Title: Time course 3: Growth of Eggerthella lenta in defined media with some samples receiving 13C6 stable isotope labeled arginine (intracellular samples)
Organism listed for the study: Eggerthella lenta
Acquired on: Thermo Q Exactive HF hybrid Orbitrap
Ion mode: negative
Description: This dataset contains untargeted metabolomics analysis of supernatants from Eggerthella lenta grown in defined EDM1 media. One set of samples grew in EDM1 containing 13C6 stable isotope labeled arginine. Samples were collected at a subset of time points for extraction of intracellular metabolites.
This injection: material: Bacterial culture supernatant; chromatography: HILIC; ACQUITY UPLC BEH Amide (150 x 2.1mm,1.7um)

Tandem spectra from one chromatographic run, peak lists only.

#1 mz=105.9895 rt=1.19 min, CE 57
59.9964 100
105.9892 15

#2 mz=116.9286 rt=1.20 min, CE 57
73.0295 8
99.9259 88
100.9258 4
116.9286 100

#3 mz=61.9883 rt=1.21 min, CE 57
61.9883 100

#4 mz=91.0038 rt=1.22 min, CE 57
90.9334 100
91.0303 37

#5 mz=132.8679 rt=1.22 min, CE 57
115.9209 1
132.8679 100

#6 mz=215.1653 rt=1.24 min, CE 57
61.9883 30
122.8726 2
122.8942 100
168.8870 4
186.8977 74

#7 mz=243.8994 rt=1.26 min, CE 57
61.9883 100
103.9205 2
151.9139 2
197.9067 19
215.9192 2
243.8999 46

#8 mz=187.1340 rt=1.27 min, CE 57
59.0138 8
61.9883 34
99.9258 100
99.9493 4
115.9207 45
116.9285 20
141.8681 52
142.8983 3
143.8991 4
144.9234 6
158.8934 4
159.8788 90
175.9418 5
187.1341 5

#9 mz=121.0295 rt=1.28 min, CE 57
60.4728 3
121.0296 100

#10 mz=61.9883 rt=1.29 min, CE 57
61.9883 100

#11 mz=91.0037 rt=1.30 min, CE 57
63.3245 83
75.7994 100
77.9168 90

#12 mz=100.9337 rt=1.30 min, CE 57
84.9513 100

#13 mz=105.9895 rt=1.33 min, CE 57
55.9069 2
59.9964 100
76.0833 3
103.9597 3
105.9895 16

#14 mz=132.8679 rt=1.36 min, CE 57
55.9904 1
80.0271 1
115.9206 1
132.8679 100

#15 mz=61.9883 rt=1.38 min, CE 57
61.9883 100

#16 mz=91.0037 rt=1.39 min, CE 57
76.1025 100
79.8989 89

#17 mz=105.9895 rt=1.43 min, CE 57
59.9964 100
65.9982 2
83.9854 3
105.9895 11

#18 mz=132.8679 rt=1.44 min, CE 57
99.9260 1
115.9203 2
132.8679 100

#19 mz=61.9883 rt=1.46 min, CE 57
61.9883 100

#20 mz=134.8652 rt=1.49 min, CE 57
62.9404 1
134.8654 100

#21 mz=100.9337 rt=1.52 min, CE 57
74.0853 100

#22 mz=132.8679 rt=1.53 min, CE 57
81.8989 1
93.8813 1
115.9211 1
132.8679 100

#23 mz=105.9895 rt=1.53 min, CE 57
55.7680 3
59.9964 100
60.6198 3
82.4654 3
105.9893 12

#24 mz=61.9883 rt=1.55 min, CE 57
61.9883 100

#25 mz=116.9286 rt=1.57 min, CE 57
73.0295 37
99.0088 4
99.9258 62
100.9259 3
116.9286 100

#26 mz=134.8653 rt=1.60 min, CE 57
62.0337 1
114.0171 1
134.8654 100

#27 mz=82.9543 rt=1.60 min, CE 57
66.9592 12
82.9542 100

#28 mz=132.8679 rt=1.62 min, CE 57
55.9010 1
85.0662 2
86.0692 2
115.9208 1
132.8680 100

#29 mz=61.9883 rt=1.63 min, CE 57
61.9883 100

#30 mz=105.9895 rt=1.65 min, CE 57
51.1878 3
52.2543 2
59.9964 100
62.4491 3
80.4113 2
105.9891 12
